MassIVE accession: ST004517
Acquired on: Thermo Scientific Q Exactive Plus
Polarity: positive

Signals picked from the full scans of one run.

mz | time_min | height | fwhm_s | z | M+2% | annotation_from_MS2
123.0401 | 0.63 | 4.9e6 | 2 | - | - |
110.0085 | 0.65 | 4.9e7 | 2 | 1 | 54 |
84.0808 | 0.65 | 6.8e6 | 3 | - | - |
103.1228 | 0.66 | 2.3e8 | 3 | 1 | - |
83.5359 | 0.66 | 2.6e7 | 3 | - | - |
110.0085 | 0.67 | 1.8e8 | 2 | 1 | 15 |
151.0351 | 0.67 | 1.6e8 | 4 | 1 | 14 |
128.0190 | 0.67 | 1.5e8 | 3 | 1 | 14 |
82.5372 | 0.67 | 1.0e8 | 4 | 1 | - |
82.0139 | 0.67 | 9.5e7 | 4 | 1 | 13 |
241.9993 | 0.67 | 5.7e7 | 3 | 1 | 26 |
94.0449 | 0.67 | 5.6e7 | 4 | 1 | - |
100.0242 | 0.67 | 3.3e7 | 4 | 1 | 20 |
91.5422 | 0.67 | 3.2e7 | 4 | - | - |
265.0153 | 0.67 | 3.1e7 | 3 | 1 | 29 |
89.1073 | 0.67 | 3.1e7 | 4 | 1 | - |
123.0401 | 0.67 | 2.5e7 | 4 | 1 | 13 |
265.1755 | 0.67 | 2.3e7 | 4 | 1 | - |
223.9888 | 0.67 | 2.2e7 | 3 | 1 | 31 |
111.0093 | 0.67 | 2.2e7 | 4 | 1 | 3 |
83.0376 | 0.67 | 2.0e7 | 3 | - | - |
152.0359 | 0.67 | 1.9e7 | 3 | 1 | 6 |
221.1494 | 0.67 | 1.8e7 | 4 | 1 | - | C9H21N2O4+
169.0456 | 0.67 | 1.6e7 | 3 | - | - |
251.1599 | 0.67 | 1.4e7 | 4 | 1 | - | C10H23N2O5+
83.0147 | 0.67 | 1.2e7 | 4 | 1 | - |
125.9861 | 0.67 | 1.2e7 | 4 | - | - |
84.9598 | 0.67 | 1.2e7 | 4 | - | - |
95.0437 | 0.67 | 1.1e7 | 2 | - | - |
146.0296 | 0.67 | 1.1e7 | 4 | 1 | 15 |
90.5257 | 0.67 | 1.0e7 | 4 | - | - |
119.1177 | 0.67 | 1.0e7 | 4 | 1 | - |
83.0388 | 0.67 | 9.5e6 | 3 | - | - |
218.9835 | 0.67 | 9.2e6 | 3 | 1 | 29 |
94.5453 | 0.67 | 8.8e6 | 3 | - | - |
86.9926 | 0.67 | 8.6e6 | 4 | - | - |
124.0861 | 0.67 | 7.2e6 | 4 | - | - |
200.9726 | 0.67 | 5.8e6 | 3 | 1 | 35 |
92.5410 | 0.67 | 5.4e6 | 4 | - | - |
94.5466 | 0.67 | 4.9e6 | 3 | - | - |
139.5270 | 0.67 | 4.8e6 | 3 | - | - |
86.0964 | 0.68 | 8.8e8 | 4 | 1 | - |
87.0997 | 0.68 | 5.1e7 | 4 | 1 | - |
235.1650 | 0.68 | 4.8e7 | 4 | 1 | - | C10H23N2O4+
112.0867 | 0.68 | 4.3e7 | 3 | 1 | - |
109.0808 | 0.68 | 2.1e7 | 3 | - | - |
95.0602 | 0.68 | 1.4e7 | 4 | 1 | - |
171.0976 | 0.68 | 1.3e7 | 4 | 1 | 11 |
129.0199 | 0.68 | 1.3e7 | 4 | 1 | 4 |
145.1697 | 0.68 | 7.0e6 | 3 | - | - |
188.1755 | 0.69 | 1.3e8 | 3 | 1 | - | N1-Acetylspermidine, C9H21N3O [M+H]+
100.0755 | 0.69 | 9.8e6 | 3 | - | - |
146.1650 | 0.69 | 9.0e6 | 6 | - | - |
249.1806 | 0.69 | 7.8e6 | 4 | - | - | C11H25N2O4+
171.1490 | 0.69 | 5.7e6 | 3 | - | - |
133.0970 | 0.71 | 6.3e7 | 3 | 1 | - |
130.0861 | 0.71 | 5.4e7 | 3 | 1 | - | C6H12NO2+
116.0705 | 0.71 | 4.7e7 | 2 | 1 | - |
84.0809 | 0.71 | 3.5e7 | 3 | 1 | 3 |
309.1652 | 0.71 | 2.2e7 | 3 | 1 | - | fructosyl-lysine, C12H24N2O7 [M+H]+
115.0864 | 0.71 | 1.2e7 | 3 | - | - |
174.1180 | 0.71 | 8.3e6 | 3 | - | - |
148.1160 | 0.71 | 7.3e6 | 3 | - | - |
267.6022 | 0.71 | 6.3e6 | 3 | - | - |
186.0815 | 0.71 | 5.2e6 | 2 | - | - |
211.5887 | 0.71 | 4.4e6 | 3 | - | - |
156.0767 | 0.72 | 1.2e8 | 3 | 1 | - | C6H9N3O2 [M+H]+
189.1595 | 0.72 | 1.2e8 | 4 | 1 | - | Nepsilon,nepsilon,nepsilon-trimethyllysine, C9H20N2O2 [M+H]+
175.1188 | 0.72 | 7.9e7 | 4 | 1 | - |
110.0712 | 0.72 | 2.1e7 | 3 | - | - |
182.0923 | 0.72 | 6.0e6 | 4 | 1 | - | C8H12N3O2+
224.1316 | 0.72 | 5.1e6 | 3 | 2 | - |
227.1151 | 0.73 | 4.9e6 | 4 | - | - |
151.6254 | 0.74 | 2.5e7 | 2 | 2 | - |
265.1115 | 0.74 | 2.0e7 | 3 | - | - | C12H17N4OS+
205.1181 | 0.74 | 8.8e6 | 7 | 1 | - | C8H17N2O4+
106.0497 | 0.75 | 6.7e7 | 3 | - | - |
246.1809 | 0.75 | 5.7e7 | 3 | 1 | - |
287.2438 | 0.75 | 1.8e7 | 3 | 1 | - |
202.1910 | 0.75 | 1.7e7 | 3 | - | - | C10H24N3O+
146.0810 | 0.75 | 1.4e7 | 5 | - | - |
133.0603 | 0.75 | 1.4e7 | 3 | - | - |
262.1394 | 0.75 | 1.2e7 | 4 | 1 | - |
319.1608 | 0.75 | 1.2e7 | 6 | 1 | - | C12H23N4O6+
219.1338 | 0.75 | 1.1e7 | 5 | 1 | - |
303.1546 | 0.75 | 8.5e6 | 4 | 1 | - |
259.1287 | 0.75 | 4.7e6 | 3 | - | - |
90.0548 | 0.77 | 2.6e8 | 3 | 1 | - |
104.1067 | 0.77 | 1.0e8 | 3 | - | - |
147.0762 | 0.77 | 7.3e7 | 3 | 1 | - | Glutamine, C5H10N2O3 [M+H]+
134.0445 | 0.77 | 3.6e7 | 3 | 1 | - | C4H7NO4 [M+H]+
238.1547 | 0.77 | 1.6e7 | 3 | 1 | - |
132.1129 | 0.77 | 1.2e7 | 3 | - | - |
225.1230 | 0.77 | 9.0e6 | 3 | - | - |
244.1653 | 0.77 | 8.7e6 | 4 | 1 | - |
224.1126 | 0.77 | 7.4e6 | 5 | 1 | - |
88.0392 | 0.77 | 5.8e6 | 3 | - | - |
176.1027 | 0.78 | 1.9e8 | 3 | 1 | 1 | Citrulline, C6H13N3O3 [M+H]+
120.0653 | 0.78 | 1.6e8 | 3 | 1 | - |
130.0497 | 0.78 | 1.2e8 | 3 | 1 | - |
86.0601 | 0.78 | 1.2e8 | 3 | 1 | - |
159.0762 | 0.78 | 1.1e8 | 3 | 1 | - |
84.0444 | 0.78 | 5.9e7 | 2 | 1 | - | C4H6NO+
102.0548 | 0.78 | 4.0e7 | 3 | - | - |
214.0585 | 0.78 | 3.7e7 | 3 | - | - |
112.0503 | 0.78 | 3.6e7 | 3 | - | - |
105.0738 | 0.78 | 3.3e7 | 3 | 1 | - |
203.1500 | 0.78 | 3.2e7 | 3 | - | - |
162.1123 | 0.78 | 2.8e7 | 3 | 1 | - | C7H16NO3+
357.2238 | 0.78 | 2.0e7 | 3 | - | - |
179.1157 | 0.78 | 1.4e7 | 3 | - | - |
253.1291 | 0.78 | 9.5e6 | 3 | - | - |
113.0707 | 0.78 | 9.0e6 | 3 | - | - |
134.0809 | 0.78 | 8.8e6 | 5 | - | - |
115.0864 | 0.78 | 8.4e6 | 3 | - | - |
126.0217 | 0.78 | 7.9e6 | 3 | - | - |
255.1336 | 0.78 | 7.8e6 | 3 | - | - |
289.1502 | 0.78 | 6.8e6 | 4 | - | - |
132.0653 | 0.78 | 6.5e6 | 4 | - | - |
272.1713 | 0.78 | 6.3e6 | 4 | - | - |
88.0473 | 0.78 | 5.4e6 | 2 | - | - |
177.0868 | 0.78 | 4.6e6 | 3 | - | - |
243.1337 | 0.78 | 4.4e6 | 3 | - | - |
148.0601 | 0.79 | 4.3e8 | 3 | 1 | 1 |
247.1398 | 0.79 | 4.6e7 | 3 | 1 | - | C9H19N4O4+
229.1293 | 0.79 | 4.2e7 | 3 | 1 | - | C9H17N4O3+
175.1076 | 0.79 | 3.6e7 | 3 | 1 | 31 |
219.0264 | 0.79 | 2.3e7 | 3 | - | - |
166.0531 | 0.79 | 1.6e7 | 3 | - | - |
266.1231 | 0.79 | 1.3e7 | 3 | 1 | - |
213.1230 | 0.79 | 1.1e7 | 3 | - | - |
203.0523 | 0.79 | 1.1e7 | 3 | - | - |
259.1398 | 0.79 | 1.0e7 | 3 | - | - |
205.0818 | 0.79 | 8.2e6 | 3 | - | - |
112.9996 | 0.79 | 7.5e6 | 3 | - | - |
198.0969 | 0.79 | 7.0e6 | 3 | - | - |
271.1285 | 0.79 | 5.7e6 | 3 | - | - |
275.1597 | 0.79 | 5.6e6 | 3 | - | - |
252.1075 | 0.79 | 5.5e6 | 3 | - | - |
264.1188 | 0.79 | 5.5e6 | 3 | - | - |
85.0284 | 0.79 | 5.2e6 | 3 | - | - |
164.0915 | 0.79 | 4.5e6 | 3 | - | - |
236.1126 | 0.80 | 2.8e7 | 3 | 1 | - | C9H18NO6+
310.1129 | 0.80 | 2.6e7 | 3 | 1 | - |
175.0712 | 0.80 | 1.3e7 | 2 | - | - |
276.1188 | 0.80 | 9.0e6 | 3 | - | - |
235.0922 | 0.80 | 9.0e6 | 3 | - | - |
88.0757 | 0.80 | 4.8e6 | 3 | - | - |
292.1134 | 0.80 | 4.6e6 | 3 | - | - |
116.0704 | 0.81 | 5.4e8 | 2 | 1 | - |
146.1173 | 0.81 | 3.1e8 | 3 | 1 | - | C7H16NO2+
161.0919 | 0.81 | 4.9e7 | 3 | - | - | C6H13N2O3+
260.0529 | 0.81 | 2.5e7 | 3 | 1 | - |
171.0763 | 0.81 | 2.2e7 | 3 | - | - |
384.1494 | 0.81 | 1.7e7 | 3 | - | - |
325.1601 | 0.81 | 1.6e7 | 3 | - | - |
144.0654 | 0.81 | 1.1e7 | 3 | - | - |
337.1601 | 0.81 | 9.4e6 | 3 | - | - |
162.0759 | 0.81 | 7.7e6 | 8 | - | - |
422.1052 | 0.81 | 7.0e6 | 3 | - | - |
190.1183 | 0.81 | 5.9e6 | 3 | - | - |
531.2022 | 0.81 | 4.7e6 | 3 | - | - |
131.1177 | 0.82 | 3.2e8 | 3 | - | - | C6H15N2O+
204.0865 | 0.82 | 1.4e8 | 5 | 1 | 1 | C8H14NO5+
114.0912 | 0.82 | 9.8e7 | 3 | - | - |
222.0970 | 0.82 | 8.2e7 | 3 | 1 | - | C8H16NO6+
339.1758 | 0.82 | 7.0e7 | 2 | - | - |
186.0759 | 0.82 | 4.8e7 | 3 | 1 | - |
138.0548 | 0.82 | 4.2e7 | 3 | 1 | - | C7H8NO2+
369.1499 | 0.82 | 2.3e7 | 3 | - | - |
287.1234 | 0.82 | 1.3e7 | 3 | - | - |
335.1555 | 0.82 | 1.2e7 | 3 | - | - |
176.0917 | 0.82 | 1.2e7 | 3 | - | - |
277.1027 | 0.82 | 8.8e6 | 3 | - | - |
168.0653 | 0.82 | 7.8e6 | 4 | - | - |
246.1082 | 0.82 | 7.1e6 | 3 | - | - |
244.0925 | 0.82 | 6.7e6 | 3 | - | - |
501.2279 | 0.82 | 6.0e6 | 3 | - | - |
126.0547 | 0.82 | 5.7e6 | 3 | - | - |
191.0481 | 0.82 | 4.7e6 | 3 | - | - |
160.0967 | 0.82 | 4.5e6 | 4 | - | - |
118.0860 | 0.83 | 1.4e9 | 3 | 1 | - |
101.0596 | 0.83 | 2.1e8 | 2 | 1 | - |
100.0755 | 0.83 | 1.3e8 | 2 | - | - |
154.0973 | 0.83 | 6.2e7 | 2 | - | - |
250.1283 | 0.83 | 2.0e7 | 3 | - | - |
219.0974 | 0.83 | 1.4e7 | 3 | 1 | - |
216.0978 | 0.83 | 8.7e6 | 3 | - | - |
190.1071 | 0.83 | 8.4e6 | 4 | - | - |
280.1387 | 0.83 | 7.3e6 | 3 | - | - |
123.0915 | 0.83 | 7.0e6 | 3 | - | - |
83.0492 | 0.83 | 6.0e6 | 2 | - | - |
256.0813 | 0.83 | 5.9e6 | 3 | - | - |
144.1018 | 0.83 | 4.4e6 | 3 | - | - |
229.1545 | 0.85 | 4.8e8 | 2 | 1 | 1 |
159.1491 | 0.85 | 3.4e8 | 2 | 1 | - | C3:0 Cadaverine, C8H18N2O [M+H]+
182.0810 | 0.85 | 2.2e8 | 2 | 1 | - |
150.0582 | 0.85 | 1.7e8 | 3 | 1 | 3 | Methionine, C5H11NO2S [M+H]+
141.0656 | 0.85 | 1.2e8 | 3 | - | - |
137.0456 | 0.85 | 1.2e8 | 2 | 1 | - |
130.0861 | 0.85 | 9.3e7 | 3 | 1 | - |
121.0646 | 0.85 | 6.5e7 | 2 | 1 | - |
165.0545 | 0.85 | 4.2e7 | 2 | 1 | - |
133.0316 | 0.85 | 4.0e7 | 2 | - | - |
136.0755 | 0.85 | 3.6e7 | 2 | 1 | - | C8H10NO+
153.0406 | 0.85 | 3.1e7 | 3 | - | - |
230.1861 | 0.85 | 2.8e7 | 2 | - | - |
187.1075 | 0.85 | 2.7e7 | 3 | - | - |
245.1494 | 0.85 | 2.7e7 | 2 | 1 | - | C11H21N2O4+
241.1544 | 0.85 | 2.6e7 | 2 | 1 | - |
217.1182 | 0.85 | 2.5e7 | 3 | 1 | - |
162.0582 | 0.85 | 2.2e7 | 2 | - | - | C6H12NO2S+
189.1231 | 0.85 | 2.1e7 | 4 | 1 | - |
215.1389 | 0.85 | 2.0e7 | 2 | - | - | Valylproline, C10H18N2O3 [M+H]+
113.0344 | 0.85 | 2.0e7 | 3 | - | - |
173.0919 | 0.85 | 1.8e7 | 3 | - | - |
174.0759 | 0.85 | 1.8e7 | 3 | 1 | - | C7H12NO4+
84.0808 | 0.85 | 1.8e7 | 3 | - | - |
138.0912 | 0.85 | 1.7e7 | 2 | - | - | C8H12NO+
186.0871 | 0.85 | 1.6e7 | 2 | - | - |
168.1130 | 0.85 | 1.5e7 | 2 | - | - |
203.1024 | 0.85 | 1.5e7 | 3 | - | - |
123.0439 | 0.85 | 1.4e7 | 2 | - | - |
203.1388 | 0.85 | 1.3e7 | 3 | 1 | - |
231.0974 | 0.85 | 1.2e7 | 3 | - | - |
212.1391 | 0.85 | 1.2e7 | 2 | - | - |
230.1134 | 0.85 | 1.2e7 | 4 | - | - |
247.1287 | 0.85 | 1.1e7 | 3 | - | - |
305.1340 | 0.85 | 1.1e7 | 3 | 1 | - |
132.1129 | 0.85 | 1.1e7 | 3 | - | - |
267.1336 | 0.85 | 1.1e7 | 3 | 1 | - |
142.1225 | 0.85 | 1.0e7 | 2 | - | - |
277.1755 | 0.85 | 1.0e7 | 3 | 1 | - |
245.1130 | 0.85 | 9.6e6 | 3 | - | - |
233.1494 | 0.85 | 9.4e6 | 3 | - | - |
104.0527 | 0.85 | 9.2e6 | 2 | - | - |
195.1126 | 0.85 | 9.2e6 | 3 | - | - |
145.1276 | 0.85 | 8.9e6 | 2 | - | - |
146.1306 | 0.85 | 8.7e6 | 3 | - | - |
385.1601 | 0.85 | 8.6e6 | 2 | - | - |
227.1024 | 0.85 | 8.5e6 | 4 | - | - |
215.1025 | 0.85 | 8.4e6 | 3 | - | - |
274.0918 | 0.85 | 8.2e6 | 3 | 1 | - |
255.1337 | 0.85 | 7.8e6 | 3 | - | - |
95.0602 | 0.85 | 7.5e6 | 3 | - | - |
209.1282 | 0.85 | 7.0e6 | 3 | - | - |
226.0820 | 0.85 | 7.0e6 | 3 | - | - |
321.1650 | 0.85 | 6.9e6 | 2 | - | - |
315.1547 | 0.85 | 6.6e6 | 3 | - | - |
119.0490 | 0.85 | 6.1e6 | 2 | - | - |
147.0439 | 0.85 | 5.9e6 | 2 | - | - |
259.1288 | 0.85 | 5.8e6 | 3 | - | - |
212.1027 | 0.85 | 5.8e6 | 3 | - | - |
218.1021 | 0.85 | 5.7e6 | 4 | - | - |
289.1390 | 0.85 | 5.5e6 | 3 | - | - |
128.0704 | 0.85 | 5.2e6 | 3 | - | - |
233.1130 | 0.85 | 5.0e6 | 3 | - | - |
91.0541 | 0.85 | 4.9e6 | 2 | - | - |
302.1342 | 0.85 | 4.8e6 | 3 | - | - |
239.1024 | 0.85 | 4.8e6 | 2 | - | - |
226.1549 | 0.85 | 4.7e6 | 3 | - | - |
294.1180 | 0.85 | 4.6e6 | 3 | - | - |
318.1193 | 0.85 | 4.6e6 | 3 | - | - |
320.1448 | 0.85 | 4.6e6 | 6 | - | - |
227.1388 | 0.85 | 4.5e6 | 4 | - | - |
284.0987 | 0.85 | 4.5e6 | 2 | - | - |
86.0965 | 0.86 | 9.2e7 | 3 | - | - |
281.1493 | 0.86 | 5.6e6 | 4 | - | - |
132.1017 | 0.91 | 7.2e8 | 4 | 1 | - |
86.0965 | 0.91 | 2.2e8 | 4 | 1 | - |
133.1051 | 0.91 | 4.7e7 | 4 | 1 | - |
124.0392 | 0.92 | 1.3e7 | 8 | - | - |
166.0861 | 1.01 | 2.0e7 | 9 | 1 | - | C9H11NO2 [M+H]+
120.0806 | 1.01 | 9.9e6 | 9 | 1 | - |
131.1178 | 1.24 | 6.7e6 | 4 | 1 | - |
150.0582 | 1.27 | 3.2e8 | 2 | 1 | 4 |
118.0861 | 1.27 | 2.3e8 | 3 | 1 | - |
137.0457 | 1.27 | 2.2e8 | 3 | 1 | 7 |
124.0392 | 1.27 | 1.5e8 | 3 | 1 | - |
153.0406 | 1.27 | 1.0e8 | 3 | 1 | - |
229.1546 | 1.27 | 9.2e7 | 3 | 1 | 1 |
204.0866 | 1.27 | 9.1e7 | 3 | 1 | 1 |
133.0317 | 1.27 | 9.0e7 | 3 | 1 | 4 |
162.0582 | 1.27 | 5.0e7 | 3 | 1 | 4 |
113.0344 | 1.27 | 3.7e7 | 3 | 1 | - |
130.0862 | 1.27 | 3.5e7 | 3 | 1 | - |
146.1368 | 1.27 | 3.0e7 | 3 | - | - |
160.1332 | 1.27 | 2.7e7 | 3 | 1 | - |
128.1069 | 1.27 | 2.7e7 | 3 | 1 | - |
217.1183 | 1.27 | 2.5e7 | 3 | 1 | - | H-thr-pro-oh, C9H16N2O4 [M+H]+
187.1076 | 1.27 | 2.0e7 | 3 | 1 | - |
104.0527 | 1.27 | 1.9e7 | 3 | - | - |
141.0657 | 1.27 | 1.8e7 | 3 | 1 | - |
86.0965 | 1.27 | 1.8e7 | 3 | 1 | - |
245.1495 | 1.27 | 1.8e7 | 3 | 1 | - | C11H21N2O4+
186.0760 | 1.27 | 1.1e7 | 3 | 1 | - |
168.1131 | 1.27 | 1.1e7 | 3 | - | - | C8H13N3O [M+H]+
230.1863 | 1.27 | 1.0e7 | 2 | 1 | - |
274.0919 | 1.27 | 9.6e6 | 3 | 1 | - | C11H16NO7+
231.0975 | 1.27 | 9.6e6 | 3 | - | - |
212.1392 | 1.27 | 9.1e6 | 2 | - | - |
215.1026 | 1.27 | 8.6e6 | 3 | 1 | - | C9H15N2O4+
245.1131 | 1.27 | 8.2e6 | 3 | 1 | - |
203.1389 | 1.27 | 7.9e6 | 3 | - | - |
174.0761 | 1.27 | 7.4e6 | 3 | - | - |
154.0974 | 1.27 | 7.3e6 | 3 | - | - |
215.1390 | 1.27 | 6.7e6 | 3 | - | - | C10H19N2O3+
250.1284 | 1.27 | 6.7e6 | 3 | 1 | - |
116.0705 | 1.27 | 6.1e6 | 3 | - | - |
189.1232 | 1.27 | 6.0e6 | 3 | 1 | - |
84.0809 | 1.27 | 5.7e6 | 3 | - | - |
277.1756 | 1.27 | 5.7e6 | 2 | 1 | - |
227.1026 | 1.27 | 5.5e6 | 3 | - | - |
123.0552 | 1.27 | 5.5e6 | 3 | - | - |
186.0872 | 1.27 | 5.4e6 | 3 | - | - |
289.1391 | 1.27 | 5.2e6 | 3 | - | - |
166.0723 | 1.27 | 5.1e6 | 2 | - | - |
203.1025 | 1.27 | 5.0e6 | 3 | - | - |
305.1341 | 1.27 | 4.8e6 | 3 | - | - |
190.0708 | 1.31 | 5.5e6 | 4 | 1 | - | N-acetyl-dl-glutamic acid, C7H11NO5 [M+H]+
130.0498 | 1.31 | 4.9e6 | 6 | 1 | - |
182.0810 | 1.35 | 2.6e8 | 5 | 1 | - |
165.0545 | 1.35 | 4.7e7 | 4 | 1 | - |
136.0756 | 1.35 | 4.2e7 | 5 | 1 | - | C8H10NO+
166.0862 | 1.35 | 1.8e7 | 20 | 1 | - | C9H12NO2+
123.0439 | 1.35 | 1.5e7 | 4 | 1 | - |
120.0807 | 1.35 | 9.1e6 | 19 | 1 | - |
119.0490 | 1.35 | 8.0e6 | 3 | 1 | - |
147.0439 | 1.35 | 7.7e6 | 4 | 1 | - |
91.0541 | 1.35 | 4.7e6 | 5 | 1 | - |
159.1491 | 1.40 | 2.2e8 | 4 | 1 | - | C3:0 Cadaverine, C8H18N2O [M+H]+
142.1226 | 1.40 | 7.6e6 | 5 | 1 | - |
86.0965 | 1.46 | 1.8e8 | 7 | 1 | - | C5H12N+
294.1181 | 1.46 | 6.9e6 | 5 | 1 | 3 |
86.0965 | 1.48 | 2.1e8 | 2 | 1 | - |
121.0647 | 1.50 | 4.4e7 | 6 | 1 | - |
138.0912 | 1.50 | 1.4e7 | 5 | 1 | - | C8H12NO+
86.0602 | 1.50 | 9.0e6 | 5 | - | - |
175.1077 | 1.50 | 7.5e6 | 5 | 1 | - |
86.0602 | 1.55 | 1.2e7 | 4 | 1 | - |
132.1018 | 1.60 | 6.5e8 | 7 | 1 | - |
86.0966 | 1.60 | 1.5e8 | 3 | 1 | - |
133.1051 | 1.60 | 4.4e7 | 7 | 1 | - |
86.0965 | 1.63 | 1.4e8 | 7 | 1 | - |
127.0501 | 1.66 | 1.2e7 | 7 | 1 | - |
137.0457 | 1.70 | 8.1e6 | 7 | 1 | - |
100.0756 | 1.70 | 5.8e6 | 14 | - | - |
86.0966 | 1.75 | 9.0e6 | 4 | - | - |
100.0756 | 1.78 | 6.2e6 | 4 | - | - |
88.0758 | 1.79 | 5.2e6 | 2 | - | - | C4H10NO+
100.0756 | 1.80 | 6.7e6 | 3 | - | - |
151.0966 | 1.82 | 4.5e6 | 8 | 1 | - |
88.0758 | 1.85 | 1.5e7 | 4 | - | - |
100.0757 | 1.85 | 7.1e6 | 3 | - | - |
88.0757 | 1.90 | 2.6e7 | 3 | - | - |
88.0757 | 1.98 | 3.8e7 | 4 | - | - |
100.0757 | 2.01 | 1.1e7 | 3 | - | - |
100.0756 | 2.04 | 1.3e7 | 3 | - | - |
88.0758 | 2.05 | 5.6e7 | 4 | 1 | - |
88.0757 | 2.08 | 5.6e7 | 4 | 1 | - |
100.0755 | 2.28 | 1.1e8 | 2 | 1 | - |
100.0756 | 2.38 | 5.0e8 | 5 | - | - |
100.0755 | 2.57 | 1.0e9 | 6 | 1 | - |
120.0807 | 2.57 | 7.2e7 | 10 | - | - |
199.1439 | 2.60 | 3.6e7 | 12 | 1 | - |
100.0756 | 2.62 | 1.1e9 | 5 | 1 | - |
120.0806 | 2.62 | 1.0e8 | 3 | - | - |
166.0861 | 2.68 | 2.9e8 | 10 | 1 | - |
120.0807 | 2.68 | 1.5e8 | 5 | 1 | - |
103.0541 | 2.68 | 9.9e6 | 10 | 1 | - |
114.0913 | 2.91 | 6.4e6 | 46 | - | - |
100.0757 | 2.97 | 4.0e7 | 5 | 1 | - |
114.0914 | 3.00 | 6.8e6 | 6 | - | - |
100.0758 | 3.06 | 3.2e7 | 3 | - | - |
189.1234 | 3.20 | 5.5e6 | 8 | 1 | - |
114.0914 | 3.28 | 8.4e6 | 17 | - | - |
195.1227 | 3.37 | 1.3e7 | 12 | 1 | 1 |
240.1806 | 3.37 | 1.1e7 | 10 | 1 | 1 |
220.1181 | 3.40 | 1.5e7 | 11 | 1 | 1 | pantothenic acid, C9H17NO5 [M+H]+
100.0757 | 3.47 | 1.7e7 | 14 | - | - |
114.0914 | 3.50 | 9.8e6 | 13 | - | - |
114.0914 | 3.66 | 1.2e7 | 10 | - | - |
189.1234 | 3.68 | 5.5e6 | 7 | 1 | 1 | C8H17N2O3+
100.0758 | 3.73 | 1.3e7 | 3 | - | - |
114.0914 | 3.76 | 1.3e7 | 3 | - | - |
105.0699 | 3.87 | 5.1e6 | 8 | - | - |
100.0757 | 3.93 | 1.2e7 | 8 | - | - |
167.0452 | 3.95 | 2.0e7 | 5 | 1 | 1 |
105.0699 | 3.95 | 1.4e7 | 5 | 1 | - |
122.0964 | 3.96 | 8.1e6 | 6 | 1 | - |
114.0914 | 4.01 | 1.8e7 | 15 | - | - |
100.0758 | 4.04 | 9.9e6 | 3 | - | - |
187.1442 | 4.06 | 2.0e7 | 6 | 1 | - |
255.1341 | 4.08 | 5.6e6 | 5 | 1 | 1 |
148.1122 | 4.11 | 4.8e6 | 5 | 1 | - | C10H14N+
114.0914 | 4.14 | 2.0e7 | 8 | - | - |
114.0914 | 4.30 | 2.2e7 | 12 | - | - |
239.1488 | 4.46 | 4.3e7 | 5 | 1 | 1 | C10H23O6+
284.2067 | 4.46 | 2.5e7 | 6 | 1 | 1 |
256.1753 | 4.46 | 1.5e7 | 6 | 1 | 1 | C10H22O6 [M+NH4]+
